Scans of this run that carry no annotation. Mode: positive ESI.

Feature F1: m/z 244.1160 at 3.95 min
strong (>30%): 112.1119
medium (5-30%): 55.0554 70.0634 83.0851 105.0687 107.0462 119.0851 121.0868 128.0649 147.0896 154.0654 154.0779 162.0772 166.1395 170.1021 173.0750 186.1300 227.0937

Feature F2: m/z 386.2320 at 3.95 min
strong (>30%): 114.0935
medium (5-30%): 74.0651 83.0882 100.1149 112.1133 123.0811 128.1097 132.1065 142.0925 196.1709 210.1512 227.1759 228.1564 241.1944 287.1397 287.1621 305.1672 386.2348

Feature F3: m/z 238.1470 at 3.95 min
strong (>30%): 83.0855 93.0715 95.0539 96.0772 96.0855 97.0691 110.0977 111.0836 122.0686 137.0847 138.0906 139.0740 145.0924 147.1048 156.1049 220.1390 220.1651 220.1773

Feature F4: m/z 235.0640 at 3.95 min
strong (>30%): 135.0545 153.1031
medium (5-30%): 95.0646 107.0491 119.0904 127.0570 131.0865 134.0930 134.0999 135.0903 135.1057 136.1106 136.1200 153.0680 154.1259 160.1185 171.0867 177.1109

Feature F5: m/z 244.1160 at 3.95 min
strong (>30%): 112.1117
medium (5-30%): 70.0642 83.0807 113.1165 114.0945 120.0753 121.0986 143.0921 160.1168 170.0745 170.0942 171.0792 172.0216 174.1347 175.0834 182.0693 186.1011 200.0780

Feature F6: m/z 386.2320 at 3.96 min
strong (>30%): 112.1123 114.0912
medium (5-30%): 115.0951 128.0736 128.1056 128.1152 133.0852 184.1364 196.1724 213.1936 223.1800 224.1654 227.1775 228.1574 241.1942 244.1524 377.1777 386.2361

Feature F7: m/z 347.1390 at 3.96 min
strong (>30%): 289.1632
medium (5-30%): 112.1107 114.0951 192.1802 248.1293 265.1202 265.1541 265.1689 266.1433 271.1528 287.1440 290.1639
weak (<5%): 220.1389 245.1007 247.1456 248.1643 257.1342 302.2102

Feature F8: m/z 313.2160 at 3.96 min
strong (>30%): 112.1139 154.1238 171.1504 253.2282
medium (5-30%): 109.1021 114.0923 137.1023 139.0778 254.2287
weak (<5%): 107.0896 113.1121 119.0857 133.1015 155.1299 172.1533 196.1321 296.2172 313.2152

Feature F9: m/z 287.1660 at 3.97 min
strong (>30%): 86.0621 206.1197
medium (5-30%): 87.0439 94.0657 104.1077 105.0786 108.0815 120.0824 121.0997 121.1062 133.0785 138.1290 138.1378 139.1133 145.0904 160.1124 205.1028 223.0567

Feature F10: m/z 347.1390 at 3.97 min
strong (>30%): 289.1644
medium (5-30%): 98.1000 114.0918 192.1759 230.1186 231.1179 247.1484 248.0937 248.1308 265.1162 265.1635 266.1092 266.1286 290.1723 329.1967
weak (<5%): 110.0963 112.1122 257.1351

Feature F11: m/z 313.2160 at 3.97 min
strong (>30%): 112.1123 154.1225 171.1505 253.2299
medium (5-30%): 95.0895 100.1098 109.0696 109.1025 114.0922 119.0885 133.1020 137.0993 155.1286 166.1276 168.1432 231.1130 254.2298 313.2202

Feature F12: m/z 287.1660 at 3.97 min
strong (>30%): 86.0612 104.1094 206.1166 206.1273
medium (5-30%): 96.0816 97.0662 105.0322 120.0639 121.1037 146.0978 166.1229 173.1225 188.1046 205.0961 229.1043 269.1878 270.1928 287.1653

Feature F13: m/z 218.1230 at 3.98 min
strong (>30%): 91.0549 118.0657
medium (5-30%): 119.0493
weak (<5%): 105.0691 106.0656 117.0577 119.0662 119.0737 119.0856 128.0637 136.0700 136.0818 137.0923 137.1042 159.1182 161.0961 173.1361

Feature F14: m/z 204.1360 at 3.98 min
strong (>30%): 122.0979
medium (5-30%): 106.0646 107.0758 115.0512 117.0748 123.0926 127.0558 131.0821 131.0921 141.0704 144.0620 149.1186 159.0820
weak (<5%): 83.0939 105.0686 129.0789 145.0677 159.1129

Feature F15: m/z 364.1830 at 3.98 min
strong (>30%): 112.1148 148.1112 148.1216 163.0871 192.1090 193.1136 194.1168 230.1920 236.1280 260.1683 282.1351 346.1729
medium (5-30%): 134.0963 178.0877 275.1845 282.1749 282.1952 346.1928

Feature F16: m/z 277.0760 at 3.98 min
strong (>30%): 146.0596
medium (5-30%): 91.0564 147.0459 178.0817 178.0912 195.1150 260.2035
weak (<5%): 98.1002 118.0618 118.0686 121.0913 123.0812 136.0770 138.0897 148.1056 148.1185 150.0882 177.1018

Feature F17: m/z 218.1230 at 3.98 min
strong (>30%): 91.0535 118.0659
medium (5-30%): 91.0601 119.0490 119.0718
weak (<5%): 83.0849 83.0916 92.0674 115.0540 117.0541 128.0694 136.0713 136.0782 137.0802

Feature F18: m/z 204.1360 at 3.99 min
strong (>30%): 122.0969
medium (5-30%): 91.0540 105.0689 106.0655 107.0737 115.0541 117.0728 123.0969 127.0644 128.0656 131.0851 134.1049 141.0690 141.0778 144.0566 144.0627 144.0822 187.0767

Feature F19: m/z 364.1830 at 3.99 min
strong (>30%): 112.1108 148.1153 163.0954 193.1086 194.1161 230.1891 230.2046 236.1313 260.1654 282.1352 304.1951 346.2289
medium (5-30%): 131.0963 134.0961 178.0886 253.1399 346.2060 347.1610

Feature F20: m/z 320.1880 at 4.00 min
strong (>30%): 110.0975 238.1451
medium (5-30%): 100.1125 101.0607 109.0882 111.0814 112.1169 192.1706 192.1783 220.0998 238.1099 239.1479 302.2122 320.1889
weak (<5%): 112.1107 192.1389 220.1280 262.1824

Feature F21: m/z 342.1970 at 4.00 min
strong (>30%): 112.1129
medium (5-30%): 70.0684 83.0858 100.0765 111.0820 112.1071 113.1157 114.0913 116.0734 152.0790 156.1082 169.0930 183.1455 198.1511 210.1537 214.1621 243.1118 261.1208

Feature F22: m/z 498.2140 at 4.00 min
strong (>30%): 114.0923 210.1490 241.1575 241.1890 241.2007 340.2576 354.2733 368.2597
medium (5-30%): 196.1693 215.1178 216.1142 224.1293 242.1941 244.2014 255.1678 289.7730 470.3805 481.3342

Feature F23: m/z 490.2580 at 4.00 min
strong (>30%): 103.0371 103.0448 133.0847 461.2660 490.2513
medium (5-30%): 89.0558 89.0642 177.1145 233.0891 238.1539 268.1419 274.1806 277.1639 316.1350 320.2280 360.1936 415.2228 432.2264

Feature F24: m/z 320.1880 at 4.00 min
strong (>30%): 110.0976 238.1436
medium (5-30%): 94.0657 100.1124 101.0591 111.0805 112.1132 192.1379 192.1755 220.0986 220.1302 238.1047 239.1470 274.2208 302.2118 320.1837
weak (<5%): 83.0870 180.1033

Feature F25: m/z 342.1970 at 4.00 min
strong (>30%): 112.1133
medium (5-30%): 107.0882 114.0931 128.0722 137.0962 183.1153 190.0679 200.0747 208.1375 213.1118 215.9904 225.0526 242.1384 253.1595 260.1246 260.1387 325.1663 325.2206

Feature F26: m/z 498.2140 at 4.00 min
strong (>30%): 114.0969 241.1925 368.2561
medium (5-30%): 112.1142 114.0904 213.1970 227.1734 241.1548 241.1640 258.2195 337.2168 340.2643 341.2597 354.2768 371.3071 470.3653 481.2610 481.3390

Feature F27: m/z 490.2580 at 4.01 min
strong (>30%): 87.0442 103.0383 103.0453 133.0848 133.0926 175.0975 363.2952
medium (5-30%): 112.1080 131.0704 147.0646 177.1104 258.1553 386.2757 429.1591 429.1791 472.2429 473.1913 474.3105

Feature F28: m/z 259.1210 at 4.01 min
strong (>30%): 132.9745 178.0891
medium (5-30%): 117.0678 119.0876 129.0693 135.0929 146.0601 146.0658 151.0379 159.0511 172.0814 177.0755 177.1037 178.1099 178.1276 214.0839 216.1742 229.0621

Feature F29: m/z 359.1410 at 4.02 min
strong (>30%): 197.1196 278.1389
medium (5-30%): 112.1086 112.1163 134.0837 147.1063 172.0880 174.0918 197.1086 201.1672 232.1342 242.1211 248.0854 259.1172 260.1272 260.1408 323.1717 341.2330

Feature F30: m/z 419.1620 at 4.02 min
strong (>30%): 83.0899 100.1107 112.1104 158.0633 180.1435 197.1236 253.1854 272.1994 298.1812 303.1341 319.1730 337.1475 362.1793 375.3094 388.2263 396.1863 401.2155 402.1844

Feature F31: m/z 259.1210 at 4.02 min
strong (>30%): 121.0639 132.9703 132.9781 146.0574 160.1111 177.0730 177.1112 178.0760 178.0922 178.1174 200.1404 216.1758
medium (5-30%): 83.0894 105.0706 148.0755 159.0956 202.1514 214.1603

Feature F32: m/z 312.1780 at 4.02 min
strong (>30%): 97.0664 112.1136 114.0920
medium (5-30%): 95.0857 101.0604 109.1015 113.1190 115.0767 123.0811 135.0836 173.1163 174.1277 183.0974 212.1336 213.1012 230.0843 231.0845 295.1903

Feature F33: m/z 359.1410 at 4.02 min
strong (>30%): 112.1122 114.0928 179.1019 185.0472 193.1311 197.1134 197.1222 232.1316 260.1275 267.1665 278.1273 278.1381 278.1505 342.2055
medium (5-30%): 86.0650 113.1189 210.1642 287.1187

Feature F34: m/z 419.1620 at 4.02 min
strong (>30%): 112.1119 118.0546 122.0930 123.0813 132.0803 147.0908 179.1068 180.1416 183.1031 208.1373 233.1728 276.1335 321.1914 337.2126 338.1848 360.2082 375.1788 402.2367

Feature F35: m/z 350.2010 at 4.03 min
strong (>30%): 112.1137 135.0846 268.1556
medium (5-30%): 114.0914 120.0864 123.0782 172.0757 172.1127 176.1068 209.1199 209.1303 262.2186 268.1404 269.1534 271.0658 314.2157 332.1819 332.2172

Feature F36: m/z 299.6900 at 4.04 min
strong (>30%): 114.0920
medium (5-30%): 83.0845 100.1130 112.1122 137.0980 140.1082 148.1215 158.1185 198.1574 201.0671 201.0766 210.1479 211.1356 213.2085 218.0944 218.1215 225.1824 254.1596

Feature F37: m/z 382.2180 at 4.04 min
strong (>30%): 112.1124 382.2155
medium (5-30%): 83.0886 100.1157 104.1082 107.0550 166.1203 187.0716 192.1765 192.1901 208.0605 246.1746 265.1440 293.0528 301.1582 320.0721 364.2292 364.2471

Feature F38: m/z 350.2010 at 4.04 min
strong (>30%): 82.0712 112.1132 112.1200 120.0834 123.0843 125.0634 133.1057 135.0827 136.0830 137.0730 176.1066 209.1119 221.1222 250.1408 268.1561 332.1656 332.2212 350.1989

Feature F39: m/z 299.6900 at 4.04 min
strong (>30%): 112.1136 114.0928 114.1012 148.1218 158.1213 196.1683
medium (5-30%): 100.0746 100.1134 111.0497 115.0947 126.0906 128.0712 140.1054 158.1115 182.1557 210.1563 213.1959 240.1979

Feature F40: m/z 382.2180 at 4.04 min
strong (>30%): 112.1116
medium (5-30%): 69.0404 109.0699 113.1099 114.0942 121.0660 145.1030 152.1414 156.0417 192.1836 232.1289 244.1626 246.1469 263.1328 337.2214 338.1837 364.2443 365.1309

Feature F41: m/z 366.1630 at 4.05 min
strong (>30%): 112.1126 178.1204 208.1336 226.1444 336.2255 348.1840
medium (5-30%): 96.0448 105.0351 123.0835 126.0533 135.0820 144.0649 178.1327 217.1056 238.1519 256.2053 348.2204 349.1801

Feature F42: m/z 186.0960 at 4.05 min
strong (>30%): 129.0686 130.0784 171.1048
medium (5-30%): 91.0546 105.0698 105.0755 115.0543 117.0753 127.0524 127.0598 128.0631 131.0807 144.0800 145.1075 156.0797 157.0676 170.0966 170.1062

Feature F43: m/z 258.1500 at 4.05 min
strong (>30%): 112.1143
medium (5-30%): 83.0864 116.0497 117.0636 120.0798 121.0321 122.1006 141.0742 159.0510 161.0959 168.1089 176.0661 176.1039 177.0721 177.1030 182.0805 212.1194 240.1785

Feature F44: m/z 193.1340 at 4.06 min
strong (>30%): 94.0644 111.0893 111.0953 149.0253
medium (5-30%): 91.0543 93.0350 94.0761 96.0711 106.0621 107.0788 120.0804 121.0291 136.0959 150.0244 151.0513 178.0656 178.0887 179.0716

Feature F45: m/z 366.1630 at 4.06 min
strong (>30%): 96.0450 105.0344 112.1123 178.1221 336.2257 348.1799
medium (5-30%): 97.0309 107.0504 126.0547 144.0642 173.1325 208.1352 225.0938 226.1486 256.2137 348.2039 348.2204 349.1837

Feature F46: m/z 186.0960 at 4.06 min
strong (>30%): 171.1044
medium (5-30%): 115.0515 115.0599 117.0680 117.0761 128.0652 129.0661 129.0745 130.0681 130.0787 141.0696 143.0878 155.0706 156.0830 170.0970 172.0897 172.1060 184.1159

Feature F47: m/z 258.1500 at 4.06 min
strong (>30%): 112.1118 176.1056
medium (5-30%): 55.0556 83.0921 112.1186 115.0508 117.0237 130.0480 161.0978 169.0768 170.1028 171.0801 177.0662 177.1007 199.1304 213.0962 213.1331 226.1223

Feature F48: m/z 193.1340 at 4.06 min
strong (>30%): 94.0667 111.0952 121.0302
medium (5-30%): 91.0560 93.0597 94.0599 105.0708 106.0683 107.0581 118.0643 121.0939 133.0963 137.0868 148.0770 149.0154 149.0217 149.0294 178.0669

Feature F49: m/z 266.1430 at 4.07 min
strong (>30%): 113.0605 121.1050 124.0759 148.0757 166.0882 184.1105
medium (5-30%): 72.0607 105.0778 107.0860 123.0562 135.0763 136.0838 148.0834 150.0902 161.1259 164.1273 207.0825 209.1165

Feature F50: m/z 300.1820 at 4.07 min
strong (>30%): 140.1062 158.1186 240.1978
medium (5-30%): 83.0897 95.0837 98.0968 112.1105 112.1197 114.0904 137.0984 140.1187 159.1204 218.0821 218.1208 218.1415 219.1615 254.1616 255.1571

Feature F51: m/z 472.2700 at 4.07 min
strong (>30%): 114.0913 214.1457 228.1543
medium (5-30%): 100.0735 100.0787 112.1108 176.0768 210.1521 215.1468 228.1644 231.1713 245.1852 337.2116 341.2148 355.2221 364.1909 370.1794 472.2641

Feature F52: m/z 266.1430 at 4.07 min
strong (>30%): 83.0850 108.0835 112.1132 113.0601 124.0759 124.0853 135.0861 142.0823 148.0740 148.0825 166.0882 184.0996 184.1076 266.1399
medium (5-30%): 107.0845 123.0834 150.0932 177.0698

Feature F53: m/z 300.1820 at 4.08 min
strong (>30%): 140.1070 158.1169 240.1985
medium (5-30%): 81.0731 83.0837 95.0886 100.1126 107.0520 109.1090 112.1126 114.0931 119.0862 137.0964 165.1443 182.1146 201.0717 211.1375 218.1243

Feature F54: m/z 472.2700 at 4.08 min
strong (>30%): 114.0912 210.1517 214.1438 228.1631
medium (5-30%): 100.0729 100.0805 112.1113 172.0754 197.1390 215.1489 229.1663 242.1388 242.1475 245.1870 337.2189 355.2260 437.2459 454.2947

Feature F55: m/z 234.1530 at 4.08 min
strong (>30%): 121.0900 134.0959 176.1445
medium (5-30%): 94.0724 95.0597 120.0811 133.1059 135.0892 135.0998 147.0901 147.1037 148.1105 151.0866 152.0889 152.1037 153.1008 177.1393 205.1728

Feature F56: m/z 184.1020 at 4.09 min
strong (>30%): 84.0444 85.0304 128.0631
medium (5-30%): 57.0381 83.0900 83.0945 84.9649 98.9698 100.1140 102.0575 107.0918 117.0674 140.0491 141.0640 142.0782 157.0685 165.0769 170.1095

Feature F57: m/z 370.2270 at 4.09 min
strong (>30%): 112.1119 114.0914 370.2305
medium (5-30%): 107.0523 113.1157 123.0777 166.1234 184.1325 184.1394 185.0747 193.0960 198.1478 215.0885 288.1226 288.1371 352.1896 352.2477 353.2467

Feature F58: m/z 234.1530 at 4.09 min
strong (>30%): 121.0905 134.0977 176.1432
medium (5-30%): 91.0572 95.0686 116.0715 120.0816 123.0910 123.0977 135.0997 135.1083 136.0806 146.0947 152.0927 153.1028 188.1057 188.1445 205.1672

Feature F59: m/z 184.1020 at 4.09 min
strong (>30%): 85.0287
medium (5-30%): 55.0580 74.0181 83.0872 84.0426 115.0564 124.8986 126.0715 128.0607 142.0713 142.0838 155.0617 156.0831 157.0892 168.0787 169.0848 169.0960 170.1168

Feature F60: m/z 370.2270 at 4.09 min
strong (>30%): 112.1131 114.0944
medium (5-30%): 83.0863 113.1163 114.0880 121.1013 123.0797 156.1022 156.1394 166.1180 184.1308 198.1522 199.0962 203.0566 212.1322 288.1298 288.1508 352.2056

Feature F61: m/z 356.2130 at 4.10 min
strong (>30%): 104.1080 112.1118 112.1196 114.0916
medium (5-30%): 83.0870 93.0703 110.0997 113.1164 134.0972 135.0829 163.1143 184.1366 212.0481 212.1681 274.1214 338.2267 339.2343 356.2106

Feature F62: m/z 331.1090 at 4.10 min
strong (>30%): 112.1118 205.1283 217.1104 250.1451 287.1438
medium (5-30%): 83.0883 95.0929 96.0820 97.0676 111.0437 112.1181 192.1034 232.1005 232.1350 249.1219 250.1173 259.1175 273.0854

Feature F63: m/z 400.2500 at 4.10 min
strong (>30%): 100.1124 112.1128 114.0914 196.1710 210.1499 255.2090 382.2660
medium (5-30%): 100.0806 112.1196 142.1182 144.0673 228.1594 239.1210 265.2272 272.2302 341.2450 364.2969 383.2475

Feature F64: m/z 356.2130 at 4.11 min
strong (>30%): 104.1088 112.1122
medium (5-30%): 83.0873 109.0690 114.0924 114.0977 115.0750 123.0778 126.1362 134.0947 175.0606 177.0914 245.2079 274.1112 338.2194 338.2376 356.2114
weak (<5%): 193.1313

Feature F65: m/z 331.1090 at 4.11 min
strong (>30%): 249.1236 250.1427 287.1511
medium (5-30%): 94.0646 111.0418 112.1165 114.1000 122.0962 137.0729 162.1289 174.0927 216.1853 217.1026 218.0922 232.1343 245.1083 249.1396 250.1081

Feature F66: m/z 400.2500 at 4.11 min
strong (>30%): 112.1104 114.0911
medium (5-30%): 100.0765 100.1130 113.1166 142.1238 166.1232 196.1765 210.1467 232.1604 255.2004 255.2099 269.1820 282.1653 282.2628 340.2515 341.2428 382.3057

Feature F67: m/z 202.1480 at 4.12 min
strong (>30%): 79.0574 91.0542 106.0655 117.0685 120.0801 145.0909 174.0871
medium (5-30%): 77.0378 81.0741 83.0842 91.0628 93.0718 142.0770 146.1067 157.0592 158.0947 174.0967 188.1103

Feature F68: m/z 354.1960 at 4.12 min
strong (>30%): 112.1126
medium (5-30%): 83.0898 100.1107 114.0914 139.0772 149.0230 149.0986 163.0831 165.0911 212.1051 246.1250 253.1438 254.1492 255.1609 272.1062 293.1312 308.2001 336.2221

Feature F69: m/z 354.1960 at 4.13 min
strong (>30%): 112.1132
medium (5-30%): 97.0652 114.0884 114.0955 115.1042 119.0875 121.1040 123.0809 135.0813 141.1182 182.1574 197.0788 279.1741 336.2118 336.2358 337.1591 337.2312 354.1969

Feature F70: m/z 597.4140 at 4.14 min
strong (>30%): 580.4091
medium (5-30%): 209.1698 210.1486 227.1766 227.1861 244.2069 336.2308 337.2099 354.2414 436.3156 453.3484 467.3040 470.3667 562.4058 579.2527 579.4279 580.2277 581.4182

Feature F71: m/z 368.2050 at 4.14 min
strong (>30%): 112.1117
medium (5-30%): 114.0932 116.0716 121.1030 139.0751 156.1373 161.1029 168.0733 170.0968 185.1379 207.0994 244.1646 265.0901 268.1540 322.2244 332.2312 350.2114 350.2305

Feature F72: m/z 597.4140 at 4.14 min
strong (>30%): 227.1773 580.4025 581.3982 597.4142
medium (5-30%): 184.1426 210.1510 227.1914 241.1579 337.2108 341.2520 354.2379 355.1636 467.3258 468.3390 470.3739 579.3908 579.4241 580.4218

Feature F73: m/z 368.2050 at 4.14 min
strong (>30%): 112.1126
medium (5-30%): 107.0498 149.1130 155.0651 166.1245 170.0957 186.1375 226.1448 235.0790 286.1187 286.1676 287.1584 295.1030 309.1206 322.2387 350.1811 350.2227 351.2694

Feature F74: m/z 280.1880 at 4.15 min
strong (>30%): 99.0809 109.0660 112.1133 169.1231 201.0491 202.0526
medium (5-30%): 113.0628 122.0996 123.0924 123.1044 147.0876 151.1078 151.1154 152.0819 175.0906 262.2063 262.2184 263.1540

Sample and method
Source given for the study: cover crops
Preparation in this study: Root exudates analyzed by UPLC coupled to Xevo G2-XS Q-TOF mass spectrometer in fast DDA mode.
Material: root exudate
Study: CoverCrop RootExudates LCMS/MS DDA
Repository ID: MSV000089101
